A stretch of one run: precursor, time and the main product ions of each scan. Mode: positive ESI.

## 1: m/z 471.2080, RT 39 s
223.0709[100]
195.0765[69]
224.0736[14]
132.0664[14]
294.1417[12]
161.0699[9]
232.1415[8]
322.1422[6]
153.1038[4]
166.0479[4]

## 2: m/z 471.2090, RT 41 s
223.0705[100]
195.0756[45]
132.0644[15]
294.1414[12]
224.0726[11]
232.1433[6]
196.0775[5]
322.1336[4]
173.0954[4]
133.0722[4]

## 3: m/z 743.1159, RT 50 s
622.0291[100]
122.0969[16]
105.0707[14]
623.0334[13]
644.0081[7]
106.0734[5]
540.0054[4]
204.0885[3]
475.9922[3]

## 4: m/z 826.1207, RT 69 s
622.0282[100]
188.0700[36]
623.0317[16]
205.0967[13]
189.0727[4]
146.0609[3]
540.0104[2]

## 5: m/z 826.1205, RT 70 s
622.0294[100]
188.0701[29]
623.0347[16]
205.0975[12]
189.0717[7]
624.0341[3]
159.0915[2]

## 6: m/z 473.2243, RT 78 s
223.0711[100]
195.0762[59]
224.0747[20]
196.0780[19]
116.0716[15]
294.1444[14]
322.1395[14]
166.0487[4]
323.1352[4]
213.0868[4]

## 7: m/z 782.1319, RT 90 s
144.0802[100]
622.0255[26]
161.1054[24]
145.0835[16]
623.0320[5]
143.0732[3]
162.1100[3]
126.0523[2]
621.9667[2]

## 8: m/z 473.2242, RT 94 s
223.0704[100]
195.0755[59]
116.0710[11]
224.0741[10]
294.1447[9]
196.0789[8]
322.1395[8]
232.1428[4]
323.1470[3]
241.0789[3]

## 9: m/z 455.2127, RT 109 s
223.0707[100]
195.0767[80]
224.0751[15]
116.0705[13]
196.0785[10]
294.1462[9]
322.1403[5]
232.1424[4]
213.0855[4]
295.1449[3]

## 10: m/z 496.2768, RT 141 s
155.0817[100]
254.1494[50]
369.2106[16]
116.0713[13]
127.0877[12]
226.1546[11]
156.0811[6]
255.1519[6]
256.1597[5]
370.2137[5]

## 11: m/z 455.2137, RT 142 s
223.0714[100]
195.0760[68]
294.1443[13]
224.0743[11]
196.0773[9]
116.0713[8]
322.1419[6]
136.0770[6]
155.1195[5]
214.1202[4]

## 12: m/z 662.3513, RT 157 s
529.2771[100]
402.2132[66]
430.2076[65]
373.1860[50]
530.2819[36]
345.1939[32]
403.2153[25]
431.2128[25]
231.1120[21]
622.0305[13]

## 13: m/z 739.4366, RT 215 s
414.2354[100]
155.0811[28]
415.2365[21]
594.3627[21]
523.3221[21]
217.1175[19]
268.1646[19]
214.1187[16]
173.0920[13]
470.2534[12]

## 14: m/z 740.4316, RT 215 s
414.2344[100]
214.1174[29]
415.2371[24]
268.1656[22]
155.0814[22]
594.3613[15]
740.4299[12]
325.1884[12]
240.1709[11]
527.3165[9]

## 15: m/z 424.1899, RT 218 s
180.1013[100]
303.1681[11]
181.1039[11]
124.0753[8]
188.0714[5]
329.2059[5]
304.1721[3]
86.0963[3]
120.0793[2]
201.1243[2]

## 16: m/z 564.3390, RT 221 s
282.1799[100]
183.1135[70]
201.1236[52]
173.1287[38]
171.1489[38]
300.1910[35]
265.1537[24]
72.0806[17]
199.1454[16]
371.2686[15]

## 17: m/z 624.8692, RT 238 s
622.0287[100]
623.0322[16]
540.0073[11]
477.9887[4]
558.0172[3]
393.9709[3]
475.9940[2]

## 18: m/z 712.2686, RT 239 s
712.2683[100]
550.2148[49]
551.2188[13]
534.2471[9]
568.2275[9]
552.2152[6]
409.2361[4]
535.2539[3]
554.2458[2]
569.2325[2]

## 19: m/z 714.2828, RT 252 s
714.2834[100]
552.2315[6]
698.3170[5]
536.2654[3]
553.2344[2]
573.3027[1]
699.3225[1]
411.2516[1]
537.2702[1]
534.2238[1]

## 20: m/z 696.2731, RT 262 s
696.2714[100]
534.2249[22]
535.2275[9]
662.1698[8]
518.2540[8]
538.2772[7]
189.0842[7]
520.2833[6]
680.3123[6]
480.2796[6]

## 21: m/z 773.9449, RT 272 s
462.2672[100]
463.2704[31]
480.2770[27]
337.2520[25]
498.2878[13]
464.2679[10]
481.2798[8]
338.2561[6]
319.2416[5]
499.2909[4]

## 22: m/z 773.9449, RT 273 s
462.2665[100]
463.2707[30]
480.2775[26]
337.2523[25]
498.2872[13]
464.2679[10]
481.2815[7]
319.2414[7]
338.2547[6]
499.2898[5]

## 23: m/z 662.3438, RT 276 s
462.2670[100]
463.2704[29]
480.2774[21]
337.2521[17]
464.2685[9]
126.0215[9]
208.0633[7]
481.2809[6]
338.2566[5]
319.2421[4]

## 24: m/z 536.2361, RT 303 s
536.2352[100]
520.2402[16]
533.3475[10]
502.2265[7]
148.0045[7]
534.3476[6]
123.0055[5]

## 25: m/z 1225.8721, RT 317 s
373.2738[100]
355.2632[57]
374.2772[26]
817.5826[24]
356.2664[14]
818.5869[12]
391.2841[7]
799.5730[7]
375.2804[4]
800.5759[4]

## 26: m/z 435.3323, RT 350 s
435.3317[100]
119.0853[28]
158.0917[23]
376.2928[23]
107.0865[17]
418.3105[14]
175.1192[14]
115.0863[12]
135.0781[12]
397.3055[10]

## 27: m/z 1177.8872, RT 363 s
357.2787[100]
358.2823[27]
375.2892[19]
785.5929[15]
786.5963[8]
339.2682[6]
376.2925[5]
359.2857[4]
767.5811[3]
787.5998[2]

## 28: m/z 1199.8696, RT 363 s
415.2820[100]
416.2854[26]
807.5749[19]
433.2924[14]
808.5781[11]
413.2661[7]
417.2885[4]
434.2956[4]
809.5817[3]
414.2695[2]

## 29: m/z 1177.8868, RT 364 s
357.2787[100]
358.2821[27]
375.2886[17]
785.5934[10]
339.2682[6]
786.5949[6]
376.2937[4]
359.2848[4]
373.2737[3]

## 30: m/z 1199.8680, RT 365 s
415.2817[100]
413.2664[59]
416.2853[24]
414.2698[16]
433.2926[14]
807.5737[13]
808.5762[6]
434.2951[4]
417.2868[4]
809.5797[3]

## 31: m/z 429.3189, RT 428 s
429.3158[100]
115.0354[17]
311.2985[10]
85.0298[8]
312.3005[8]
325.3364[7]
324.3307[7]
95.0851[7]
93.0718[5]

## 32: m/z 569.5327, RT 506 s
569.5349[100]
551.5204[18]
317.2545[12]
117.0335[8]
311.2957[7]
552.5170[6]
87.0276[6]
117.0710[5]
299.2450[5]
89.0395[5]

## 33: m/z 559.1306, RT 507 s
559.1312[100]
357.0691[11]
301.0604[6]
301.2100[5]
223.0638[5]
287.0050[5]
225.0421[4]
299.0588[4]
358.0730[4]
356.0702[3]

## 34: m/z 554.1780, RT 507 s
355.0683[100]
223.0631[82]
551.6335[68]
299.0616[61]
285.0103[48]
225.0442[47]
356.0692[38]
281.0522[29]
550.6289[28]
266.9980[26]

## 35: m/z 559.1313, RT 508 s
559.1312[100]
357.0670[13]
225.0668[6]
358.0643[6]
281.0518[5]
223.0635[5]
301.0614[5]
225.0429[5]
207.0322[5]
299.0575[4]

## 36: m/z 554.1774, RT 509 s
551.6325[100]
223.0632[51]
550.6307[43]
355.0681[36]
311.2971[31]
199.1322[28]
281.0501[25]
285.0078[25]
225.0469[22]
299.0634[21]

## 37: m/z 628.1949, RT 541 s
355.0692[100]
223.0635[54]
299.0617[46]
356.0706[38]
285.0093[36]
359.0264[23]
371.1000[23]
225.0434[21]
357.0674[20]
281.0500[20]

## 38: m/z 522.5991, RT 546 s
522.5960[100]

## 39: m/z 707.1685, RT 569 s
707.1682[100]
357.0673[10]
355.0711[6]
361.0296[5]
287.0071[4]
356.0716[4]
225.0690[3]
283.0446[3]
704.4739[3]
359.0257[3]

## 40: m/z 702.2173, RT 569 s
355.0692[100]
299.0629[43]
223.0625[41]
356.0686[37]
359.0294[31]
371.1001[24]
341.0190[24]
357.0675[23]
429.0873[22]
285.0073[20]

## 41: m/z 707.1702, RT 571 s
707.1689[100]
357.0670[8]
355.0688[8]
356.0694[5]
431.0848[4]
223.0630[4]
299.0598[3]
301.0608[3]
285.0077[3]
361.0269[3]

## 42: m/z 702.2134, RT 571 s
355.0704[100]
223.0625[50]
299.0621[44]
359.0289[38]
356.0710[34]
371.1017[30]
285.0096[27]
341.0172[22]
429.0890[20]
357.0683[19]

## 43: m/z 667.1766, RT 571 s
359.0286[100]
311.2946[61]
341.0180[60]
429.0868[35]
239.0942[33]
355.0693[32]
360.0270[31]
225.0425[25]
342.0203[21]
149.0442[21]

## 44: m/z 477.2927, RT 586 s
253.0422[100]
309.1038[65]
365.1673[35]
254.0437[17]
310.1086[10]
91.0553[9]
147.1161[8]
271.0521[8]
366.1698[7]
461.2806[4]

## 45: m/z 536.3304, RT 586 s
282.2787[100]
365.1676[92]
309.1043[64]
253.0424[59]
499.2747[33]
366.1686[19]
299.3043[18]
281.2947[16]
421.2322[15]
283.2825[13]

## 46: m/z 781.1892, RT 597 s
781.1885[100]
357.0687[13]
355.0713[11]
356.0702[9]
299.0622[7]
373.1002[5]
371.1002[5]
430.0863[5]
223.0643[4]
300.0643[4]

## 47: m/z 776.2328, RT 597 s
355.0702[100]
299.0609[40]
371.1010[36]
359.0288[34]
356.0696[34]
223.0630[31]
429.0891[26]
357.0664[19]
285.0099[19]
281.0500[18]

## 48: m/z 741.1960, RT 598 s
299.0604[100]
281.0506[67]
359.0295[54]
149.0441[43]
415.0353[41]
341.0170[34]
300.0603[28]
355.0706[24]
167.0549[23]
225.0423[23]

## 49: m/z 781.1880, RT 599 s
781.1877[100]
355.0703[14]
357.0673[10]
356.0712[10]
223.0641[7]
299.0624[6]
361.0285[5]
301.0607[5]
285.0091[5]
431.0874[5]

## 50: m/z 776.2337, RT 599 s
355.0697[100]
356.0714[40]
371.1002[38]
299.0610[37]
223.0633[35]
359.0280[31]
429.0859[25]
285.0089[23]
357.0687[23]
281.0508[22]

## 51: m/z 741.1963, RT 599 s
299.0614[100]
281.0502[80]
359.0274[68]
149.0448[52]
239.0936[43]
415.0353[41]
167.0550[34]
341.0175[31]
355.0688[29]
300.0603[28]

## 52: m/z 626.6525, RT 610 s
623.0312[100]
624.0331[77]
541.0065[11]
190.9026[5]
393.9700[5]
355.0688[4]
625.0464[4]
478.9877[4]
415.9862[4]
540.0019[4]

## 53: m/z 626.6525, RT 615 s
623.0305[100]
624.0347[77]
541.0124[13]
190.9020[10]
476.9981[10]
542.0089[8]
625.0395[7]
539.9990[7]
559.0290[7]
456.9877[6]

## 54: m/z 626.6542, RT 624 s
623.0321[100]
624.0308[66]
541.0066[16]
625.0338[10]
542.0084[7]
478.9938[6]
559.0171[5]
478.0004[5]
476.9929[5]
540.0082[5]

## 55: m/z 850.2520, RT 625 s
355.0695[100]
371.1007[38]
359.0289[33]
299.0627[32]
356.0701[32]
429.0879[26]
357.0671[21]
223.0624[19]
285.0098[15]
281.0496[15]

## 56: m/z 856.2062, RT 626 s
856.2062[100]
357.0677[40]
355.0696[35]
356.0691[34]
358.0654[18]
299.0606[16]
223.0622[13]
359.0286[12]
373.0998[12]
371.1014[11]

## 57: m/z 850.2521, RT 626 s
355.0697[100]
356.0695[39]
371.1007[38]
299.0609[37]
359.0279[35]
357.0677[23]
223.0632[21]
285.0083[20]
429.0880[19]
281.0492[17]

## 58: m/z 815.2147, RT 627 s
355.0688[100]
299.0615[62]
239.0936[49]
281.0513[42]
356.0676[37]
357.0670[25]
359.0285[24]
285.0092[23]
221.0849[22]
167.0549[21]

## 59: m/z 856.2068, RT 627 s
856.2090[100]
355.0716[44]
357.0659[40]
356.0680[31]
371.0987[22]
299.0608[18]
361.0290[16]
359.0286[16]
373.0951[16]
358.0676[15]

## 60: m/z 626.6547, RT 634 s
624.0329[100]
623.0341[97]
541.0125[17]
625.0336[16]
190.9008[9]
477.9953[7]
478.9918[7]
559.0243[7]
513.2620[6]
457.9901[5]

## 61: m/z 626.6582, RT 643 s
623.0311[100]
624.0355[71]
541.0138[10]
625.0402[10]
542.0134[7]
190.9011[7]
331.9554[6]
395.9717[5]
478.9913[4]
559.0302[4]

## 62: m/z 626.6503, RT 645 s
623.0342[100]
624.0338[60]
541.0097[18]
477.9932[6]
190.9022[6]
625.0234[6]
540.0124[5]
416.9738[5]
622.0253[5]
456.9970[5]

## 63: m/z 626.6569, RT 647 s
623.0298[100]
624.0352[69]
541.0090[15]
559.0213[10]
190.9035[9]
478.9948[8]
625.0297[8]
355.0721[8]
395.9760[5]
622.9543[5]

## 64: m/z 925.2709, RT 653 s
355.0696[100]
371.1010[47]
429.0887[36]
299.0617[32]
356.0692[32]
359.0272[30]
357.0693[25]
341.0168[17]
445.1181[17]
372.1009[17]

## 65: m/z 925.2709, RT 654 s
355.0695[100]
371.1013[33]
359.0282[28]
356.0691[28]
429.0868[28]
299.0607[22]
357.0665[15]
372.1017[14]
341.0162[12]
430.0885[12]

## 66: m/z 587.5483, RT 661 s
587.5526[100]
585.4625[15]
558.0167[11]
586.0452[9]
585.3773[7]
82.9440[6]
343.1606[6]
475.9935[5]

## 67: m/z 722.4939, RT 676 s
685.4355[100]
686.4395[31]
551.3287[15]
607.3911[14]
495.2647[11]
663.4521[11]
552.3280[7]
664.4560[5]
608.3887[4]
496.2661[4]

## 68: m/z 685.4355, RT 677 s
685.4357[100]

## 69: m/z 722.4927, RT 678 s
685.4357[100]
686.4407[29]
551.3292[14]
495.2664[12]
607.3909[10]
663.4547[8]
552.3307[6]
608.3966[4]
664.4514[4]
439.2092[4]

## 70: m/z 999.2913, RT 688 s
355.0691[100]
371.1033[45]
429.0877[39]
356.0681[32]
299.0632[32]
359.0272[26]
445.1199[18]
372.0982[17]
223.0636[16]
373.0920[16]

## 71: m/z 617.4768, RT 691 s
559.5175[100]
560.5189[44]
540.0042[20]
615.5885[10]
477.9907[9]
455.9920[6]
561.5154[5]
393.9773[3]
558.0137[3]
413.9752[3]

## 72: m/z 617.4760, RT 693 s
559.5175[100]
560.5212[33]
615.5801[19]
540.0076[18]
477.9958[9]
558.0165[6]
561.5219[5]
393.9703[5]
455.9855[4]
475.9821[3]

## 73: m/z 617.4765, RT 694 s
559.5158[100]
560.5199[29]
540.0092[21]
615.5767[11]
477.9902[9]
475.9970[9]
561.5229[7]
558.0244[6]
331.9583[4]
393.9720[4]

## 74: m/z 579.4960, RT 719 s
579.4973[100]
577.3829[6]
576.4245[5]
90.9746[4]
218.9138[3]

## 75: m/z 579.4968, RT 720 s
579.4955[100]
577.3890[5]
156.9855[5]
576.4138[4]
216.9250[4]

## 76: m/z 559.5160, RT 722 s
559.5170[100]
158.9650[4]

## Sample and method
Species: Acinonyx jubatus
Acquired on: maXis
Run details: treatment: pre-transition diet; health: healthy; material: feces
Project: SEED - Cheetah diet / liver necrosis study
